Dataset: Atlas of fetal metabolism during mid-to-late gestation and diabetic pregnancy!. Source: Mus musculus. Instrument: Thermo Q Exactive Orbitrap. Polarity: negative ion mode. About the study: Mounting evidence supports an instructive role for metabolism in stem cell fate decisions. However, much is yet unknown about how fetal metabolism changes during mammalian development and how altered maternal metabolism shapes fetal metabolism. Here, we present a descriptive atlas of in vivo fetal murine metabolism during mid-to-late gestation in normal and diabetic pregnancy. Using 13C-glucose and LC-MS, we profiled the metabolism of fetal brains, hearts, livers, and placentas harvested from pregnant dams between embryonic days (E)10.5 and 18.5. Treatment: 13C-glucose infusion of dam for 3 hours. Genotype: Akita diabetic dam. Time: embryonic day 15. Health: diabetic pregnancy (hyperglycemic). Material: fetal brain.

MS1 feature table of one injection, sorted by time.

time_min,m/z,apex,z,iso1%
1.98,200.128,1.3e5,-,-
1.98,163.015,1.0e5,-,-
1.98,189.112,9.9e4,-,-
1.98,185.081,9.3e4,-,-
1.98,187.096,8.9e4,-,-
1.98,164.977,8.7e4,-,-
1.98,143.070,7.4e4,-,-
1.98,169.086,7.0e4,-,-
1.98,257.175,6.0e4,-,-
1.98,173.081,6.0e4,-,-
1.98,152.070,5.9e4,-,-
1.98,233.102,5.8e4,-,-
1.98,227.092,5.8e4,-,-
1.98,155.070,5.3e4,-,-
1.98,197.081,4.9e4,-,-
1.98,241.144,4.5e4,-,-
1.98,213.076,4.4e4,-,-
1.98,184.097,4.0e4,-,-
2.03,165.054,1.5e5,-,-
2.03,185.128,1.4e5,-,-
2.03,192.065,1.2e5,-,-
2.03,113.023,1.1e5,-,-
2.03,273.091,9.1e4,-,-
2.03,299.113,6.5e4,-,-
2.03,160.042,6.2e4,-,-
2.03,215.091,5.2e4,-,-
2.03,226.108,5.2e4,-,-
2.03,170.081,4.1e4,-,-
2.09,171.011,1.8e5,-,-
2.09,145.049,1.4e5,-,-
2.09,116.927,9.7e4,-,-
2.09,158.081,9.4e4,-,-
2.09,184.967,5.7e4,-,-
2.09,201.076,4.7e4,-,-
2.09,182.929,3.7e4,-,-
2.09,166.078,3.1e4,-,-
2.09,187.060,2.5e4,-,-
2.14,118.049,4.9e4,-,-
2.14,156.065,4.5e4,-,-
2.14,184.989,3.2e4,-,-
2.14,182.946,2.5e4,-,-
2.14,210.079,2.4e4,-,-
2.14,189.075,2.3e4,-,-
2.14,229.071,1.9e4,-,-
2.14,187.115,1.8e4,-,-
2.19,179.010,1.8e5,-,-
2.19,237.090,1.1e5,-,-
2.19,126.000,8.4e4,-,-
2.19,242.006,6.9e4,-,-
2.19,139.006,4.3e4,-,-
2.19,102.063,3.3e4,-,-
2.19,178.050,3.1e4,-,-
2.19,214.987,3.0e4,-,-
2.19,103.075,2.9e4,-,-
2.19,200.038,2.7e4,-,-
2.19,178.017,2.5e4,-,-
2.19,231.134,2.3e4,-,-
2.25,91.021,1.7e5,-,-
2.25,182.936,1.1e5,-,-
2.25,206.021,3.7e4,-,-
2.25,184.932,3.5e4,-,-
2.25,166.030,3.1e4,-,-
2.25,94.969,1.6e4,-,-
2.30,182.955,9.5e4,-,-
2.30,121.032,9.0e4,-,-
2.30,121.045,6.6e4,-,-
2.30,184.967,6.1e4,-,-
2.30,343.062,3.4e4,-,-
2.30,275.103,3.2e4,-,-
2.30,184.951,3.0e4,-,-
2.30,206.138,2.8e4,-,-
2.30,171.113,1.8e4,-,-
2.30,129.010,1.5e4,-,-
2.35,182.897,1.3e5,-,-
2.35,296.081,1.3e5,1,14
2.35,149.026,7.6e4,-,-
2.35,77.038,5.2e4,-,-
2.35,102.018,2.5e4,-,-
2.35,421.167,1.8e4,-,-
2.35,203.048,1.4e4,-,-
2.35,252.036,1.4e4,-,-
2.41,121.024,1.7e5,-,-
2.41,121.023,1.5e5,-,-
2.41,232.118,6.0e4,-,-
2.41,194.905,5.5e4,-,-
2.41,174.022,2.5e4,-,-
2.41,361.045,2.3e4,-,-
2.41,77.013,1.8e4,-,-
2.46,121.033,1.3e5,-,-
2.46,121.014,1.1e5,-,-
2.46,188.985,1.0e5,-,-
2.46,121.047,5.2e4,-,-
2.46,277.059,4.1e4,-,-
2.46,411.187,3.8e4,-,-
2.46,99.007,3.6e4,-,-
2.46,127.050,3.3e4,-,-
2.46,184.951,2.9e4,-,-
2.46,285.072,2.0e4,-,-
2.46,432.143,1.6e4,-,-
2.46,137.985,1.5e4,-,-
2.51,121.039,2.5e5,1,7
2.51,121.064,2.1e5,-,-
2.51,120.993,2.1e5,-,-
2.51,123.901,1.9e5,-,-
2.51,105.934,1.9e5,-,-
2.51,146.027,1.9e5,-,-
2.51,132.928,1.8e5,-,-
2.51,116.933,1.3e5,-,-
2.51,132.866,1.1e5,-,-
2.51,304.078,9.6e4,1,19
2.51,194.867,8.5e4,-,-
2.51,125.899,7.5e4,-,-
2.51,107.933,7.4e4,-,-
2.51,196.866,7.1e4,-,-
2.51,134.864,6.4e4,-,-
2.51,203.833,5.6e4,-,-
2.51,214.832,5.3e4,-,-
2.51,127.896,3.3e4,-,-
2.51,136.862,2.9e4,-,-
2.51,146.925,2.4e4,-,-
2.51,206.949,2.1e4,-,-
2.51,166.045,2.0e4,-,-
2.51,479.213,1.6e4,-,-
2.51,418.128,1.5e4,-,-
2.51,156.942,1.5e4,-,-
2.57,242.982,6.2e4,-,-
2.57,228.931,2.6e4,-,-
2.57,138.940,2.4e4,-,-
2.57,207.829,2.1e4,-,-
2.57,127.013,1.6e4,-,-
2.62,121.040,2.3e5,1,8
2.62,184.967,7.1e4,-,-
2.62,377.141,3.8e4,-,-
2.62,204.912,2.9e4,-,-
2.62,215.046,2.8e4,-,-
2.62,355.097,2.2e4,-,-
2.62,138.986,2.1e4,-,-
2.62,263.064,1.8e4,-,-
2.62,244.905,1.4e4,-,-
2.67,194.905,8.5e4,-,-
2.67,197.022,5.3e4,-,-
2.67,210.007,4.3e4,-,-
2.67,121.018,2.3e4,-,-
2.67,93.016,1.9e4,-,-
2.67,212.022,1.8e4,-,-
2.67,280.902,1.7e4,-,-
2.72,151.050,2.3e5,1,8
2.72,206.045,1.4e5,-,-
2.72,166.956,3.1e4,-,-
2.72,436.102,2.0e4,-,-
2.72,126.055,1.9e4,-,-
2.72,266.010,1.9e4,-,-
2.72,470.007,1.9e4,-,-
2.72,699.002,1.6e4,-,-
2.72,392.031,1.5e4,-,-
2.72,709.015,1.4e4,-,-
2.78,250.036,1.3e5,-,-
2.78,122.966,8.9e4,-,-
2.78,228.050,5.9e4,-,-
2.78,220.935,4.4e4,-,-
2.78,290.028,3.9e4,-,-
2.78,140.977,3.3e4,-,-
2.78,312.010,3.1e4,-,-
2.78,320.894,2.8e4,-,-
2.78,232.924,2.7e4,-,-
2.78,188.001,2.5e4,-,-
2.78,173.956,2.4e4,-,-
2.78,197.957,2.4e4,-,-
2.78,166.060,1.9e4,-,-
2.78,174.953,1.8e4,-,-
2.78,209.089,1.7e4,-,-
2.78,255.047,1.6e4,-,-
2.78,161.081,1.6e4,-,-
2.78,411.088,1.6e4,-,-
2.78,316.044,1.5e4,-,-
2.78,128.016,1.5e4,-,-
2.83,177.021,1.2e5,1,12
2.83,113.034,1.0e5,-,-
2.83,188.938,5.7e4,-,-
2.83,298.913,5.5e4,-,-
2.83,272.018,3.3e4,-,-
2.83,172.060,2.9e4,-,-
2.83,145.024,2.1e4,-,-
2.83,199.017,2.1e4,-,-
2.83,166.046,1.9e4,-,-
2.83,160.948,1.8e4,-,-
2.83,276.054,1.5e4,-,-
2.83,175.060,1.5e4,-,-
2.83,156.011,1.4e4,-,-
2.89,121.042,8.6e4,-,-
2.89,106.942,3.7e4,-,-
2.89,217.118,3.5e4,-,-
2.89,158.027,2.8e4,-,-
2.89,114.054,2.6e4,-,-
2.89,210.043,2.4e4,-,-
2.89,235.953,2.4e4,-,-
2.89,103.919,2.3e4,-,-
2.89,187.107,1.9e4,-,-
2.89,199.060,1.7e4,-,-
2.89,277.119,1.6e4,-,-
